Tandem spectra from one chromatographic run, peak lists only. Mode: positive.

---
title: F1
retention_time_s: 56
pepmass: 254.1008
moz: [98.9869,135.1202,136.0647,139.0495,139.1101,158.9990,169.0214,172.0967,175.0445,177.1418,180.9992,186.1139,192.0953,193.0305,193.0582,194.0843,196.0668,209.1011,213.0203,223.1453,225.0977,226.0382,235.1191,236.1069,237.1559,239.1439,244.1689,254.1032]
int: [254,354,317,354,281,281,281,577,307,296,302,286,249,259,365,328,302,312,312,354,243,259,328,291,360,302,317,1000]

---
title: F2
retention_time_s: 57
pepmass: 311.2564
moz: [80.9507,84.0181,84.0819,99.0423,121.1025,130.0932,143.1082,163.0607,167.1040,173.0775,183.0646,190.0153,192.0624,199.0064,204.0666,209.1213,212.1653,223.1247,243.0148,266.1844,271.2698,288.9977,292.1958,293.1423,295.1438,299.2599,309.1467,311.2572]
int: [182,156,126,146,146,174,172,120,133,113,149,123,156,177,133,118,126,154,151,120,267,146,161,123,138,118,154,1000]

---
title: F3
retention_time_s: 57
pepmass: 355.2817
moz: [111.1159,167.1015,173.0801,176.9964,178.0771,181.0903,183.1008,184.0747,185.0983,195.0633,195.0966,197.0648,200.0960,222.0539,223.0979,228.0364,236.0033,253.0142,277.0451,298.0643,298.0883,313.2061,321.0405,325.0281,334.9919,353.0883,353.2473,355.2817]
int: [102,130,152,162,172,132,317,142,145,170,105,120,95,115,117,197,142,135,160,110,110,180,100,137,102,132,97,1000]

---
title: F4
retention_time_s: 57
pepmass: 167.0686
moz: [84.9592,95.0842,96.0579,107.0876,110.0601,116.9642,120.0808,121.0828,121.1051,123.0816,123.1147,124.9702,125.9893,126.9895,136.0531,138.9671,139.9842,141.0607,144.9620,145.0003,149.0184,149.0426,149.0591,149.0936,149.9639,153.0545,167.0708]
int: [322,500,491,500,500,348,455,500,706,464,786,581,929,491,447,438,544,884,482,357,375,464,277,411,330,375,1000]

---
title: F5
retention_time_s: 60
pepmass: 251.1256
moz: [97.0247,125.9856,133.1034,141.1599,143.1081,149.1032,161.0032,171.0980,176.9963,177.0598,181.0661,183.0995,189.0081,194.1037,215.0679,216.0925,217.0784,223.0770,227.0257,228.9949,235.1030]
int: [230,852,662,595,1000,838,648,797,527,771,406,514,392,581,986,541,500,689,527,581,662]

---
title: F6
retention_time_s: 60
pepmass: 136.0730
moz: [81.0687,85.0270,94.0653,98.9790,108.9574,117.0889,117.9898,123.8968]
int: [880,518,1000,862,983,862,724,535]

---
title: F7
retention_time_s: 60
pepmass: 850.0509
moz: [168.0742,236.9539,246.1424,271.1600,286.8857,319.9370,360.9274,367.1024,386.9301,389.0368,431.9444,451.9523,501.1679,502.9943,515.9713,537.5568,539.3743,655.9695,661.0279,675.9810,676.0785,676.9731,792.7232,807.9934,808.7955,809.0042,809.8984,850.0432]
int: [172,169,166,198,169,175,146,178,150,166,210,150,185,191,239,226,175,198,159,223,178,201,150,1000,182,242,169,302]

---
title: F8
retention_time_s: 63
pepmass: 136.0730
moz: [94.0711,107.0484,108.8516,136.0755]
int: [52,221,221,1000]

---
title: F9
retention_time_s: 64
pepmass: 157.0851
moz: [97.0639,110.0600,111.0425,116.9749,128.1189,140.0755,141.0300,145.0601,154.0250,157.0834]
int: [163,138,205,70,173,196,196,183,151,1000]

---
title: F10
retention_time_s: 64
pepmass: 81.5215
moz: [79.0198]
int: [1000]

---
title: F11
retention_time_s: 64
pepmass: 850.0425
moz: [118.9809,175.9874,203.0521,209.1184,223.0949,225.9247,229.0732,239.0886,243.9422,254.9785,258.9012,297.9268,358.0590,383.0684,414.9663,451.9608,456.9108,481.0047,547.9684,563.9619,666.5340,676.9894,790.9555,808.0038,808.9893,815.1743,848.0284,850.0459]
int: [188,153,215,153,247,212,160,156,153,163,160,191,160,198,174,205,201,170,174,188,188,188,212,1000,243,208,160,413]

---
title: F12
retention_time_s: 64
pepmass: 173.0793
moz: [97.0620,101.0306,126.9536,131.9294,132.0041,133.9074,133.9258,135.0278,136.9333,139.0937,144.9619,149.9395,151.0736,152.0673,155.0456,155.1051,155.9728,156.1366,157.0886,162.0037,163.0098,167.0166,167.9479,173.0764]
int: [270,360,228,175,281,185,201,296,328,254,354,69,238,302,281,629,116,307,307,196,32,95,254,1000]

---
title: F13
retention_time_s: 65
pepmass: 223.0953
moz: [99.0067,103.0851,113.0626,120.0807,126.9536,128.0423,129.0544,137.0589,140.0424,148.0443,150.0271,153.0076,159.9679,168.9257,170.9965,177.1603,178.0505,181.0794,182.0867,184.0745,189.0900,189.1584,195.1187,199.0286,200.9404,204.1204,205.0274,223.0932]
int: [243,192,188,235,204,235,200,294,267,173,200,227,224,177,177,200,196,212,216,180,192,224,180,180,212,204,267,1000]

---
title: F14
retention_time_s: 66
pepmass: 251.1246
moz: [86.0953,97.0658,125.1012,130.0046,139.0467,142.9773,147.1193,149.0280,163.0275,170.0334,174.0884,176.1324,179.0227,182.0384,183.1021,191.0469,194.0907,196.9530,200.9234,223.9359,233.0044,233.0286,233.0984,234.0221,235.0755,235.1074,236.0641,251.1285]
int: [206,287,325,244,244,215,206,263,263,349,378,282,263,263,206,258,287,254,239,182,244,292,191,244,335,206,182,1000]

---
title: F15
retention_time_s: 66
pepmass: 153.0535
moz: [93.0327,95.0550,102.0161,107.0484,109.0757,112.0103,113.0648,116.0757,119.0156,125.0612,129.0250,153.0567]
int: [726,973,685,644,658,712,891,1000,753,699,740,603]

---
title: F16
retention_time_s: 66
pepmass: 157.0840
moz: [83.0515,87.0441,93.0730,95.0850,95.9761,97.0600,98.0989,108.0236,111.0823,113.0712,114.9668,122.0977,128.0199,128.0694,133.0507,137.0520,139.9579,140.0002,140.0755,141.9807,145.0553,146.0579,157.0840]
int: [149,115,154,165,96,99,126,177,78,110,78,96,89,112,156,142,101,117,165,110,126,83,1000]

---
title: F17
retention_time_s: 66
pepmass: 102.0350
moz: [79.0187,88.0228,91.0284,97.0287]
int: [989,789,689,1000]

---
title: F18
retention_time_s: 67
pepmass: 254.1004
moz: [133.0851,139.0538,157.9904,163.1469,165.1055,167.0963,168.0613,168.9672,169.0887,172.1008,186.1113,193.0858,195.0973,196.1226,209.0293,210.0768,213.0146,219.2102,220.1531,226.1220,229.0762,231.1631,236.0459,236.1651,243.9267,247.0478,247.0978,252.1989]
int: [468,404,605,459,605,330,440,560,459,1000,404,376,578,523,477,404,404,495,679,587,404,560,615,477,532,642,605,468]

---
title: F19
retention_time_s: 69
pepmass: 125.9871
moz: [81.0669,84.9610,97.0620,101.0326,109.0301,109.1111,115.0286,124.0385,125.9856]
int: [578,781,922,953,1000,391,750,422,781]

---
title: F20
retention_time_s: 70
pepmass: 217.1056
moz: [84.9591,99.0403,123.1213,128.0648,141.0925,143.9941,155.0691,157.0821,158.0553,159.1018,171.0304,171.0564,172.1058,176.9328,177.9656,183.1037,183.1398,186.0624,191.0497,193.9486,194.9438,198.0706,198.1350,199.1016,201.1152,206.0621,210.9565,217.1052]
int: [87,91,136,85,104,89,96,100,108,102,121,119,151,83,164,96,96,117,117,96,121,144,89,79,87,108,96,1000]

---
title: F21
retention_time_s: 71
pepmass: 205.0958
moz: [116.9663,132.0413,132.0916,141.9783,143.0367,144.0681,144.0884,144.9942,146.0601,146.9988,152.0599,158.9965,162.0037,162.1125,162.9666,165.1335,186.0651,186.9583,188.0713,189.0722,189.1228,193.0582]
int: [273,309,356,330,170,320,407,392,201,232,232,273,237,263,443,196,227,77,1000,464,247,351]

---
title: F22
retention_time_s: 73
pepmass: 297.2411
moz: [89.0627,109.0986,114.0903,116.0693,125.1280,129.0928,153.1282,173.1533,177.0255,182.9059,185.0821,194.9717,206.1564,209.1127,211.0663,219.2102,221.2222,234.0678,239.2312,242.0766,257.2494,258.2523,279.0871,279.1967,280.1909,295.1095,295.2223,297.2374]
int: [366,359,380,352,373,394,352,317,500,380,359,352,465,352,437,394,408,423,591,310,972,359,451,352,331,317,324,1000]

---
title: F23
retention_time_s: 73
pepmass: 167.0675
moz: [84.9601,97.0620,105.9304,105.9775,116.0308,116.9685,120.0786,125.9834,128.0176,130.9630,132.0573,133.9810,134.9423,136.0485,139.1148,143.9656,143.9956,145.0003,145.0290,148.9785,149.0204,149.0596,149.1130,149.9658,153.0520,156.0747,162.0012,162.9870]
int: [989,463,421,410,505,453,410,737,579,358,800,410,505,611,600,684,547,537,547,432,821,1000,484,600,589,558,221,474]

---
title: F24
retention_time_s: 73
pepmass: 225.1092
moz: [81.0706,93.0328,95.0610,109.0987,114.0929,125.0569,127.0747,127.1106,136.9241,139.1149,140.0850,140.1014,141.9594,149.0985,150.0224,151.0884,152.9512,168.0846,177.9791,182.0305,182.9759,192.0321,196.9114,201.0251,203.9332,206.0826,209.1223,225.1096]
int: [153,175,131,126,115,120,120,115,129,131,142,151,299,135,109,180,146,175,117,164,131,117,117,177,109,180,180,1000]

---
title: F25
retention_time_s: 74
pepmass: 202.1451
moz: [80.9489,83.0497,97.9926,102.0524,123.0773,127.0814,133.0485,139.1078,159.9724,160.9579,161.0336,161.1042,161.9709,164.0268,164.0624,165.1311,166.0877,179.9231,180.0164,183.1050,184.1287,185.0768,196.1672,196.9867]
int: [728,971,629,728,871,557,772,828,1000,943,186,171,728,728,985,671,629,86,629,971,871,643,471,685]

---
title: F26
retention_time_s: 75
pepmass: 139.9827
moz: [82.0112,93.0462,97.0668,98.9553,113.9629,116.9642,118.9463,121.9701,123.0795,127.9255,130.0169,130.1748,137.0777,139.9820]
int: [234,179,209,249,216,157,264,359,168,121,128,242,59,1000]

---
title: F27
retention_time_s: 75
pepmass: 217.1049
moz: [87.0424,117.0653,126.0281,132.1008,140.0826,140.1202,140.9734,141.0962,143.9990,144.0806,154.9913,158.0780,159.1571,161.0588,172.0929,173.0892,173.1272,174.1095,176.0561,177.0599,185.8050,186.9313,194.9467,198.0456,198.1463,199.9976,212.9553,217.1046]
int: [232,280,184,261,275,348,193,193,159,300,300,169,319,314,198,280,213,203,309,208,285,251,217,140,246,208,300,1000]

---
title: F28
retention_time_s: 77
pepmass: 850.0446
moz: [219.9732,233.9979,236.9631,259.9323,328.9685,331.9024,343.3134,355.2132,359.9763,360.9275,376.9724,377.1190,442.9742,455.7939,512.8332,523.9544,540.8668,544.0988,588.5235,601.0858,655.9724,667.4788,675.9736,694.0061,746.9078,808.0018,808.9933,850.0442]
int: [239,376,261,307,271,275,211,234,257,211,216,271,239,239,271,216,275,321,211,239,280,220,339,289,284,1000,573,564]

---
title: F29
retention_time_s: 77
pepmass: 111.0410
moz: [80.0552,83.0478,87.0058,88.0226,99.0104]
int: [703,608,1000,973,892]

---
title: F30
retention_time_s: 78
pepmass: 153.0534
moz: [99.1017,106.9888,107.0505,109.0301,126.0570,130.0432,132.0459,135.0439,135.0763,140.9568,142.0541,143.0748,143.1033,143.8272,150.0442,153.0551]
int: [82,97,210,234,140,276,198,339,175,156,183,97,140,47,89,1000]

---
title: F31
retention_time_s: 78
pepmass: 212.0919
moz: [84.9592,86.0640,86.0972,95.0512,107.0875,110.0580,110.0726,111.0844,119.0894,125.0279,125.9878,126.0324,130.0931,151.0736,152.1090,153.0514,153.1184,154.9887,155.1001,167.0243,169.0886,169.1145,170.0983,179.0680,180.0830,195.8887,207.1022,212.0939]
int: [539,515,554,406,578,461,414,547,531,445,328,359,625,1000,500,422,430,336,383,570,414,375,562,375,601,422,336,781]

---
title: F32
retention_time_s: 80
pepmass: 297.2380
moz: [95.0864,97.1031,101.0626,103.0771,111.1200,113.1367,117.0889,133.0690,133.1034,137.1311,167.0988,171.0850,178.1726,181.0768,183.0977,187.1650,206.0678,218.0696,239.2389,240.0517,244.1099,257.2476,274.8818,274.9283,275.2654,279.1189,295.2153,297.2355]
int: [231,278,244,273,248,239,218,252,265,235,286,333,278,282,1000,226,303,273,466,273,231,509,239,278,261,321,239,385]

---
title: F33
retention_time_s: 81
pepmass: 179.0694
moz: [86.0953,96.0520,98.0653,115.0584,116.9706,119.0459,123.0463,126.0994,133.9925,142.9796,144.1039,148.0685,149.0571,149.9662,157.0871,158.0678,159.9781,161.0662,179.0714]
int: [389,442,513,682,442,496,593,575,522,354,124,442,274,345,611,558,336,558,1000]

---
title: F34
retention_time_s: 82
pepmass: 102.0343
moz: [75.0092,79.0172,88.0244,91.0321,100.0320]
int: [527,480,1000,459,453]

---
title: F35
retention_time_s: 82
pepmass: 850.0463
moz: [221.0861,242.8380,259.9514,270.9374,299.9306,302.9473,325.8814,329.9168,378.9858,411.9344,426.9208,451.9606,480.9260,544.8871,545.0217,643.4255,651.1337,655.9619,677.1539,693.1866,714.9828,717.2758,728.1678,807.9976,808.0660,808.9958,809.9830,850.0339]
int: [184,150,137,125,190,134,140,128,178,146,206,249,174,137,140,187,184,171,150,150,143,171,143,1000,140,340,165,349]

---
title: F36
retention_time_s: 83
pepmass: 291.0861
moz: [85.0948,97.9669,99.0462,114.0902,123.0452,129.0543,139.0438,149.0983,165.1156,178.0584,180.0776,183.2070,190.1357,195.0992,222.0300,231.0934,233.1166,249.0452,250.0659,251.0408,254.0617,257.0682,257.1830,273.0732,273.1146,274.2196,275.2576,291.0840]
int: [407,522,664,389,487,416,1000,354,460,487,381,389,469,354,522,478,460,381,372,460,460,416,478,487,726,620,363,558]

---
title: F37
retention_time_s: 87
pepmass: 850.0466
moz: [95.0531,151.0564,160.0787,227.9251,236.9565,247.0226,247.0726,248.9103,299.9271,321.9349,341.0809,389.1621,392.0067,392.0382,482.1256,492.9679,523.9631,543.9361,563.9569,583.9887,589.1454,649.0756,675.9885,756.7902,808.0019,809.0021,848.0164,850.0533]
int: [357,230,249,221,235,249,225,249,286,225,225,253,268,268,333,244,319,225,291,263,272,244,728,263,1000,268,230,751]

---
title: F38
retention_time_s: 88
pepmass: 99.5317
moz: [79.0198,82.0760,88.0226]
int: [1000,121,350]

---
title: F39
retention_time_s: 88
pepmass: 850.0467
moz: [133.1057,154.0521,157.1070,175.0761,207.1022,228.9137,230.9243,239.1501,281.1366,358.9397,373.0070,407.0948,428.9238,431.9388,434.0113,469.9636,516.9607,528.8621,563.9619,564.9821,565.9701,640.7709,675.9731,770.7070,782.9969,808.0042,845.9686,850.0470]
int: [153,171,281,165,141,147,132,138,135,165,132,147,132,177,156,132,162,132,159,168,195,153,147,159,135,1000,144,407]

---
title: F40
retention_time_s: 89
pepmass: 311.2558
moz: [82.0291,99.1175,107.0587,111.1179,137.0729,141.1645,153.0593,154.1014,156.0796,156.1839,162.0973,179.1078,181.0794,193.1963,199.0875,230.1606,231.1176,235.1395,247.0727,249.2555,251.1216,271.2615,273.0785,293.1659,295.1094,309.1273,309.1553,311.2540]
int: [321,339,400,442,358,612,442,303,339,352,291,279,430,291,400,376,364,382,333,315,497,297,321,279,297,327,455,1000]

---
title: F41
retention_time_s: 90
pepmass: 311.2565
moz: [125.0968,128.1008,141.0913,143.0391,149.0255,165.0926,171.0823,172.1006,175.1102,194.1120,197.0842,198.0762,199.0959,209.1183,225.0589,231.0783,250.1571,251.0068,251.0434,253.1025,259.8984,291.0220,292.1116,294.1845,309.0784,309.1343,309.2392,311.2571]
int: [120,104,104,128,107,167,128,133,109,161,125,156,133,122,115,104,221,115,172,169,117,206,107,190,125,122,195,1000]

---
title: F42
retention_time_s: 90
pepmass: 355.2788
moz: [127.1082,131.1063,151.0393,165.0900,166.0314,170.9783,181.0821,183.0940,184.1031,185.1090,195.0970,195.1381,199.0623,210.0450,225.0738,226.1159,241.1402,245.0363,246.0207,265.1699,280.0542,297.2415,303.0961,312.2285,317.0667,321.1151,353.2263,355.2832]
int: [96,140,96,124,84,172,205,42,189,130,133,100,98,179,119,114,119,114,77,44,84,124,63,79,98,103,98,1000]

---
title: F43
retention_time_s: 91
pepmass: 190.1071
moz: [82.9934,87.0454,97.9925,104.0177,105.9806,116.0029,117.0222,119.1154,121.0389,125.9677,127.0073,130.0919,131.0471,131.0858,135.9603,139.9860,140.9827,143.1057,149.9675,155.0629,161.0662,161.0990,167.9778,171.1005,172.9570,178.0806,180.0963,190.1048]
int: [300,390,271,257,243,257,310,133,271,205,348,314,329,248,143,381,310,305,1000,295,357,205,724,419,238,362,424,628]

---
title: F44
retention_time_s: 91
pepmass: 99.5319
moz: [81.4038,87.0053]
int: [320,1000]

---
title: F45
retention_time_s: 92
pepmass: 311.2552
moz: [85.1040,113.0543,127.0814,127.1441,141.1599,151.0419,153.0618,154.9096,155.0853,157.1171,172.0955,183.1022,194.0761,197.0257,217.1224,218.1225,227.0886,230.1215,235.0025,244.0509,249.0423,252.0190,253.0774,271.1307,289.0449,294.2188,298.1157,311.2550]
int: [147,139,152,283,157,144,147,120,125,133,144,195,160,120,181,155,136,139,133,147,133,117,171,149,123,117,155,1000]

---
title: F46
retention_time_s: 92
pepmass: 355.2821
moz: [124.9901,139.0374,149.0960,159.0818,176.9778,181.0795,183.0990,192.0127,196.0641,199.1017,208.1019,214.1215,217.0287,222.1131,234.0618,236.0612,236.7704,261.0393,271.9857,277.0186,295.1938,296.1658,308.0763,313.0653,331.1966,346.0780,353.1219,355.2831]
int: [173,158,134,176,149,146,702,182,155,185,152,226,149,173,134,190,134,149,214,146,223,152,170,134,167,134,179,1000]

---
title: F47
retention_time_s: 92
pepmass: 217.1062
moz: [82.0112,93.0711,102.9198,111.1158,113.0247,124.9968,125.9834,135.1040,137.0986,138.1341,141.0891,159.0905,163.0073,164.0674,173.0356,173.0827,179.9443,181.0474,181.1277,183.1079,194.9474,194.9772,195.8999,197.1261,198.1127,200.0228,213.9848,217.1045]
int: [393,427,727,513,393,402,427,205,667,265,359,915,504,402,598,564,367,273,590,1000,573,273,162,214,291,385,444,872]

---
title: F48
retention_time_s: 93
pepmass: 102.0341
moz: [79.0218,83.0877,88.0236,100.0380]
int: [487,391,1000,417]

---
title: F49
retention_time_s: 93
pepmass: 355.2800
moz: [163.1089,168.9491,173.1167,174.0990,178.0666,182.0913,183.0970,184.0046,185.1038,195.0967,197.0760,198.0876,199.0709,211.0664,217.0665,220.1355,225.1396,233.9919,241.0903,253.0549,263.0862,263.1668,268.1015,295.0960,322.1743,325.2073,353.1668,355.2827]
int: [124,149,126,161,134,129,436,121,121,141,126,144,116,129,134,136,158,141,134,119,119,124,111,196,121,121,121,1000]

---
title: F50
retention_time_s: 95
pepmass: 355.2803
moz: [139.1121,168.0305,169.1223,175.0210,178.0878,179.0361,183.0952,190.0509,197.1150,199.0625,203.0880,205.0276,205.1045,229.0733,230.1125,242.0612,249.2557,274.1474,277.0948,291.0809,293.0607,295.1945,295.9503,313.3046,337.1202,353.1892,353.2620,355.2782]
int: [235,161,174,113,165,197,235,161,184,161,181,206,135,174,145,139,158,229,135,148,126,184,123,113,135,126,174,1000]

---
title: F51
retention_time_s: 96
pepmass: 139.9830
moz: [97.0636,97.9571,97.9985,99.9585,107.9575,108.0318,109.0446,111.0446,112.0461,113.1008,116.9661,119.0178,121.0609,121.9725,123.0816,125.0213,130.0568,138.0500,139.9812]
int: [185,141,154,96,176,212,182,157,146,209,182,171,130,234,162,162,146,204,1000]

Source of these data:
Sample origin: Homo sapiens
MS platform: maXis
Preparation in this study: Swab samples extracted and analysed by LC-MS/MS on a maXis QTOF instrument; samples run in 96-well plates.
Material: skin of right hand
Project: Amazon skin and environmental samples
MassIVE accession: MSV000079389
